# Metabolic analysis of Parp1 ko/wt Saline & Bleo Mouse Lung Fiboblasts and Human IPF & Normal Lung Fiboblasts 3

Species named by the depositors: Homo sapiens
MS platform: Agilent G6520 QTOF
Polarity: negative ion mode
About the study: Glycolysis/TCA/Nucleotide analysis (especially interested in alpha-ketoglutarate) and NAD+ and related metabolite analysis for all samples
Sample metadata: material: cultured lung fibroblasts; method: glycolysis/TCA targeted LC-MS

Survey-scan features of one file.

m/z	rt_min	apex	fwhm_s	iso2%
898.072	9.35	6.6e2	22	-
646.045	9.36	1.1e3	25	-
292.060	9.36	7.2e2	12	-
914.044	9.36	5.9e2	17	-
787.032	9.38	1.5e3	24	-
662.019	9.38	7.5e2	26	-
177.030	9.40	8.1e2	8	-
273.002	9.41	1.0e3	15	-
127.004	9.41	8.3e2	13	-
982.384	9.41	7.0e2	11	-
762.516	9.41	6.0e2	18	-
187.103	9.43	9.9e2	17	-
288.974	9.43	8.6e2	24	-
539.002	9.43	8.1e2	12	-
181.007	9.43	6.7e2	9	-
543.010	9.43	6.5e2	11	-
813.544	9.46	9.2e2	24	-
558.986	9.46	7.4e2	19	-
135.894	9.48	6.3e2	18	-
241.118	9.50	7.1e2	18	-
117.055	9.51	8.5e2	15	-
142.020	9.51	6.0e2	15	-
369.226	9.53	1.7e3	20	-
581.956	9.53	1.7e3	19	-
227.201	9.53	1.7e3	41	-
305.015	9.53	1.0e3	11	-
305.245	9.53	7.4e2	15	-
387.020	9.53	6.3e2	6	-
308.030	9.55	1.2e3	19	-
183.007	9.55	1.1e3	28	-
168.014	9.55	9.7e2	14	-
796.021	9.55	9.0e2	22	-
1008.000	9.55	8.1e2	10	-
227.066	9.56	9.3e2	4	-
214.143	9.56	9.1e2	17	-
405.202	9.58	7.3e2	13	-
183.961	9.58	6.7e2	12	-
181.066	9.58	6.2e2	7	-
214.145	9.60	1.0e3	18	-
188.091	9.60	7.1e2	12	-
271.083	9.61	7.2e2	8	-
417.078	9.61	5.8e2	19	-
311.167	9.63	9.4e2	73	-
837.541	9.65	6.6e2	24	-
222.134	9.65	5.8e2	18	-
130.084	9.66	9.4e2	5	-
235.180	9.66	6.3e2	9	-
129.087	9.68	9.2e2	20	-
211.063	9.68	6.3e2	12	-
174.085	9.70	1.3e3	8	-
227.066	9.70	1.2e3	9	-
154.947	9.70	6.7e2	13	-
286.101	9.73	1.4e3	20	-
1008.015	9.73	7.9e2	10	-
269.245	9.73	7.9e2	50	-
347.008	9.73	6.0e2	17	-
171.102	9.75	1.0e3	61	-
215.026	9.76	1.7e3	29	-
116.071	9.78	9.1e2	44	-
174.087	9.80	1.3e3	12	-
192.069	9.80	7.0e2	11	-
308.034	9.81	8.7e2	5	-
220.995	9.81	6.5e2	11	-
131.082	9.83	1.3e3	22	-
167.041	9.83	9.5e2	11	-
235.177	9.83	7.0e2	14	-
787.536	9.83	6.3e2	12	-
200.053	9.83	6.1e2	25	-
116.074	9.85	7.1e2	9	-
271.082	9.85	6.6e2	6	-
130.086	9.88	1.1e3	47	-
1176.232	9.88	1.1e3	20	-
603.959	9.88	8.6e2	8	-
308.031	9.88	8.2e2	13	-
999.005	9.88	6.6e2	8	-
922.475	9.90	6.3e2	20	-
281.247	9.91	1.5e3	82	-
292.060	9.91	1.4e3	11	-
220.991	9.91	9.1e2	8	-
176.988	9.91	8.5e2	29	-
305.020	9.91	8.0e2	20	-
1080.010	9.91	6.8e2	45	-
181.967	9.93	9.5e2	8	-
208.072	9.93	8.8e2	29	-
151.043	9.98	6.0e2	6	-
417.072	10.00	6.6e2	20	-
180.064	10.03	1.1e3	10	-
319.025	10.03	1.0e3	13	-
897.016	10.03	6.7e2	32	-
984.002	10.05	1.5e3	44	-
174.084	10.05	7.4e2	11	-
1046.006	10.05	6.3e2	31	-
332.059	10.06	7.2e2	9	-
199.168	10.08	6.6e2	32	-
204.063	10.08	5.9e2	10	-
129.089	10.10	1.1e3	52	-
807.994	10.11	1.5e3	13	-
299.005	10.11	1.2e3	21	-
305.021	10.11	9.7e2	14	-
1007.998	10.11	9.0e2	59	-
234.079	10.11	8.2e2	23	-
171.139	10.13	1.1e3	14	-
273.145	10.15	1.6e3	32	-
203.100	10.15	1.0e3	32	-
187.100	10.16	8.3e2	9	-
357.133	10.16	7.4e2	13	-
235.182	10.16	6.0e2	8	-
365.134	10.25	1.7e3	43	-
171.100	10.25	1.0e3	9	-
332.062	10.25	7.2e2	11	-
177.038	10.25	7.2e2	5	-
125.005	10.28	1.0e3	10	-
978.975	10.28	6.7e2	14	-
999.011	10.28	5.9e2	15	-
253.216	10.31	7.7e2	25	-
836.545	10.31	6.1e2	6	-
248.042	10.33	1.5e3	8	-
215.036	10.33	1.5e3	11	-
136.889	10.35	9.8e2	9	-
223.029	10.35	9.0e2	9	-
129.051	10.36	1.1e3	22	-
299.004	10.36	8.8e2	22	-
264.108	10.38	1.2e3	22	-
174.991	10.38	7.7e2	14	-
227.100	10.40	1.2e3	16	-
339.031	10.40	8.5e2	10	-
305.018	10.40	7.2e2	14	-
217.118	10.40	6.9e2	12	-
810.522	10.40	6.0e2	31	-
187.095	10.41	7.1e2	12	-
208.069	10.41	6.1e2	20	-
271.154	10.41	6.1e2	21	-
423.091	10.43	6.9e2	13	-
789.550	10.45	6.5e2	18	-
856.980	10.46	1.0e3	51	-
327.014	10.46	6.6e2	15	-
271.158	10.50	7.9e2	15	-
345.092	10.51	1.3e3	8	-
581.958	10.51	1.2e3	38	-
339.036	10.51	1.2e3	21	-
223.034	10.51	9.6e2	20	-
137.034	10.51	6.3e2	11	-
330.917	10.53	5.7e2	11	-
978.980	10.55	7.7e2	28	-
329.091	10.55	7.5e2	24	-
364.128	10.55	7.2e2	14	-
276.048	10.55	6.5e2	15	-
423.175	10.56	6.6e2	19	-
195.033	10.56	6.4e2	33	-
172.959	10.58	1.2e3	17	-
345.089	10.58	1.2e3	21	-
325.101	10.58	8.3e2	18	-
388.133	10.58	8.0e2	14	-
470.253	10.58	6.1e2	52	-
232.923	10.58	6.0e2	16	-
235.039	10.60	1.5e3	14	-
325.022	10.60	1.4e3	5	-
92.927	10.60	8.3e2	26	-
250.036	10.60	8.2e2	14	-
373.206	10.61	9.7e2	17	-
130.088	10.63	7.8e2	16	-
305.022	10.63	7.3e2	7	-
277.066	10.63	7.0e2	11	-
414.198	10.63	6.7e2	9	-
154.948	10.63	6.1e2	7	-
285.100	10.65	1.0e3	8	-
364.912	10.65	8.5e2	10	-
172.956	10.65	7.5e2	12	-
109.040	10.65	7.1e2	16	-
347.088	10.65	6.0e2	10	-
208.936	10.66	1.5e3	6	-
304.948	10.66	1.0e3	10	-
174.993	10.66	6.3e2	5	-
192.998	10.66	6.2e2	13	-
402.962	10.68	1.1e3	7	-
308.083	10.68	1.1e3	8	-
143.105	10.68	9.3e2	9	-
188.091	10.68	9.2e2	12	-
535.170	10.68	8.9e2	10	-
1176.228	10.68	7.1e2	7	-
280.977	10.70	1.6e3	7	-
220.063	10.70	1.5e3	15	-
308.089	10.70	9.6e2	13	-
253.046	10.70	9.1e2	6	-
226.969	10.70	8.3e2	8	-
116.070	10.70	6.2e2	17	-
347.082	10.70	6.0e2	6	-
415.072	10.71	7.5e2	13	-
429.099	10.73	1.1e3	16	-
181.030	10.75	1.0e3	5	-
130.052	10.76	1.0e3	17	-
788.548	10.76	7.9e2	13	-
572.298	10.76	5.9e2	11	-
146.982	10.78	1.6e3	14	-
910.029	10.78	1.5e3	16	-
227.202	10.78	1.0e3	27	-
129.052	10.78	9.4e2	4	-
214.180	10.78	8.7e2	22	-
274.003	10.78	8.0e2	5	-
510.320	10.80	1.2e3	14	-
405.066	10.80	9.5e2	15	-
1007.997	10.80	9.0e2	25	-
203.025	10.80	9.0e2	11	-
189.007	10.80	8.6e2	15	-
253.050	10.80	8.4e2	6	-
160.840	10.80	5.8e2	22	-
287.982	10.81	1.0e3	23	-
194.993	10.81	6.4e2	7	-
709.940	10.81	6.2e2	67	-
419.085	10.83	8.9e2	18	-
130.049	10.83	7.9e2	7	-
152.995	10.83	7.8e2	17	-
451.083	10.83	6.5e2	14	-
570.281	10.85	8.0e2	15	-
172.960	10.85	6.7e2	9	-
405.072	10.86	9.8e2	6	-
582.256	10.86	6.2e2	13	-
269.068	10.86	5.8e2	14	-
399.188	10.88	1.1e3	17	-
288.985	10.90	1.3e3	13	-
171.100	10.90	1.0e3	49	-
263.052	10.90	6.9e2	8	-
884.003	10.90	6.0e2	43	-
222.076	10.95	1.1e3	10	-
252.085	10.95	7.5e2	5	-
546.279	10.95	6.0e2	21	-
74.025	10.96	1.0e3	16	-
116.035	10.96	9.0e2	12	-
135.043	10.96	6.3e2	16	-
235.181	10.98	6.4e2	8	-
127.050	11.00	1.5e3	14	-
568.264	11.00	7.4e2	14	-
161.059	11.00	6.0e2	7	-
114.018	11.00	5.9e2	9	-
126.019	11.01	8.1e2	16	-
538.312	11.01	6.8e2	14	-
522.281	11.03	1.7e3	13	-
285.099	11.03	1.4e3	31	-
174.992	11.03	7.1e2	16	-
269.242	11.05	6.3e2	10	-
755.983	11.08	1.2e3	45	-
155.068	11.08	9.5e2	7	-
241.216	11.10	1.6e3	126	-
88.040	11.10	1.4e3	17	-
197.807	11.10	9.1e2	46	-
212.024	11.10	6.4e2	18	-
269.247	11.10	5.9e2	9	-
172.956	11.13	1.6e3	15	-
255.086	11.13	8.9e2	10	-
321.078	11.13	8.4e2	13	-
276.058	11.13	7.3e2	12	-
187.045	11.15	8.3e2	5	-
445.211	11.16	6.3e2	12	-
144.066	11.16	6.0e2	11	-
136.891	11.18	1.4e3	89	-
281.247	11.20	1.2e3	61	-
216.085	11.20	7.3e2	15	-
285.102	11.21	1.4e3	18	-
227.199	11.21	1.1e3	32	-
115.038	11.21	6.5e2	19	-
693.972	11.23	6.8e2	28	-
347.144	11.25	1.5e3	11	-
195.810	11.26	7.3e2	44	-
1007.992	11.26	6.4e2	9	-
201.970	11.26	6.3e2	11	-
210.037	11.26	6.2e2	12	-
152.994	11.28	1.1e3	8	-
426.158	11.28	6.9e2	21	-
257.077	11.30	1.2e3	9	-
187.991	11.30	1.1e3	17	-
383.114	11.30	6.2e2	17	-
279.059	11.33	1.5e3	11	-
130.086	11.33	1.1e3	41	-
152.996	11.33	1.1e3	13	-
208.069	11.35	8.5e2	38	-
1008.005	11.35	7.1e2	45	-
269.245	11.35	6.9e2	22	-
882.026	11.35	6.5e2	26	-
177.040	11.35	5.9e2	13	-
116.070	11.40	8.0e2	49	-
248.047	11.40	7.3e2	20	-
176.047	11.41	1.3e3	34	-
254.082	11.41	9.8e2	11	-
248.041	11.43	7.2e2	15	-
311.171	11.43	5.8e2	10	-
299.002	11.45	9.6e2	17	-
345.090	11.45	6.2e2	13	-
856.984	11.48	8.5e2	9	-
221.020	11.48	7.1e2	18	-
961.000	11.48	7.1e2	5	-
882.016	11.48	7.0e2	21	-
244.091	11.48	6.5e2	14	-
984.001	11.50	1.4e3	65	-
143.106	11.50	1.1e3	51	-
136.892	11.50	9.4e2	17	-
274.051	11.50	7.2e2	29	-
98.025	11.50	7.2e2	11	-
171.100	11.51	1.1e3	46	-
299.004	11.51	8.6e2	14	-
72.045	11.53	7.1e2	14	-
203.065	11.58	1.7e3	9	-
195.810	11.58	7.2e2	29	-
174.990	11.60	6.7e2	85	-
232.926	11.60	6.0e2	11	-
193.052	11.61	1.4e3	16	-
253.216	11.61	1.2e3	89	-
248.042	11.61	7.3e2	26	-
204.083	11.63	6.3e2	10	-
125.072	11.65	1.5e3	15	-
169.062	11.68	8.7e2	16	-
208.934	11.70	1.3e3	39	-
245.030	11.70	1.0e3	17	-
286.910	11.70	8.4e2	31	-
185.152	11.70	5.7e2	6	-
171.136	11.71	1.5e3	28	-
305.018	11.71	9.3e2	18	-
1031.015	11.73	1.5e3	74	-
984.003	11.73	1.2e3	52	-
174.056	11.73	9.8e2	17	-
130.049	11.73	7.8e2	22	-
197.806	11.75	5.9e2	19	-
155.046	11.76	1.3e3	13	-
197.805	11.78	6.4e2	11	-
185.996	11.78	6.3e2	15	-
196.074	11.81	1.0e3	17	-
231.009	11.81	7.0e2	11	-
268.797	11.81	6.3e2	8	-
196.071	11.83	7.8e2	20	-
728.988	11.83	6.3e2	8	-
261.058	11.85	1.3e3	31	-
693.972	11.85	8.0e2	21	-
257.047	11.85	5.8e2	5	-
299.005	11.86	9.2e2	40	-
176.042	11.86	7.2e2	8	-
232.999	11.86	5.9e2	9	-
227.201	11.88	1.2e3	53	-
136.032	11.88	6.2e2	11	-
285.100	11.90	1.5e3	57	-
130.087	11.91	1.1e3	77	-
152.937	11.95	1.6e3	18	-
755.979	11.95	1.1e3	13	-
232.923	12.00	1.3e3	58	-
268.802	12.00	8.3e2	9	-
283.065	12.00	6.5e2	10	-
1007.996	12.01	6.9e2	24	-
279.233	12.01	6.1e2	41	-
268.798	12.06	8.8e2	15	-
225.097	12.06	8.0e2	34	-
94.924	12.08	1.7e3	86	-
208.068	12.10	6.6e2	16	-
909.056	12.10	5.9e2	35	-
177.039	12.11	6.4e2	12	-
158.081	12.11	5.7e2	24	-
171.137	12.13	1.0e3	27	-
263.015	12.15	9.5e2	13	-
131.044	12.15	5.8e2	5	-
165.040	12.16	1.5e3	31	-
257.044	12.16	7.1e2	24	-
268.802	12.18	8.1e2	30	-
258.984	12.18	6.7e2	12	-
231.063	12.20	7.4e2	19	-
200.888	12.20	5.8e2	19	-
129.091	12.21	9.9e2	6	-
284.266	12.25	1.2e3	106	-
269.245	12.25	7.5e2	66	-
193.053	12.26	1.2e3	42	-
299.000	12.26	8.5e2	7	-
150.886	12.26	7.3e2	70	-
152.882	12.26	7.0e2	44	-
171.026	12.26	6.7e2	15	-
469.022	12.26	6.6e2	30	-
316.804	12.26	6.3e2	51	-
427.019	12.26	6.3e2	7	-
254.960	12.26	5.9e2	24	-
131.081	12.30	1.2e3	25	-
320.971	12.30	1.1e3	57	-
177.033	12.31	9.0e2	10	-
197.057	12.31	6.9e2	7	-
222.936	12.35	1.4e3	46	-
198.892	12.35	1.2e3	97	-
258.847	12.35	1.1e3	44	-
256.851	12.35	9.4e2	31	-
143.021	12.35	9.4e2	61	-
280.894	12.35	9.3e2	31	-
255.104	12.35	7.8e2	21	-
176.043	12.36	1.1e3	70	-
198.971	12.36	1.0e3	52	-
177.040	12.36	7.2e2	8	-
402.973	12.36	6.1e2	8	-
287.143	12.38	6.6e2	10	-
208.071	12.38	6.6e2	66	-
304.855	12.40	6.4e2	23	-
263.011	12.41	1.1e3	29	-
857.969	12.41	1.0e3	4	-
198.968	12.41	9.2e2	26	-
235.179	12.41	7.6e2	9	-
299.009	12.41	7.4e2	7	-
224.933	12.41	6.0e2	12	-
328.983	12.43	1.2e3	42	-
304.938	12.43	1.2e3	38	-
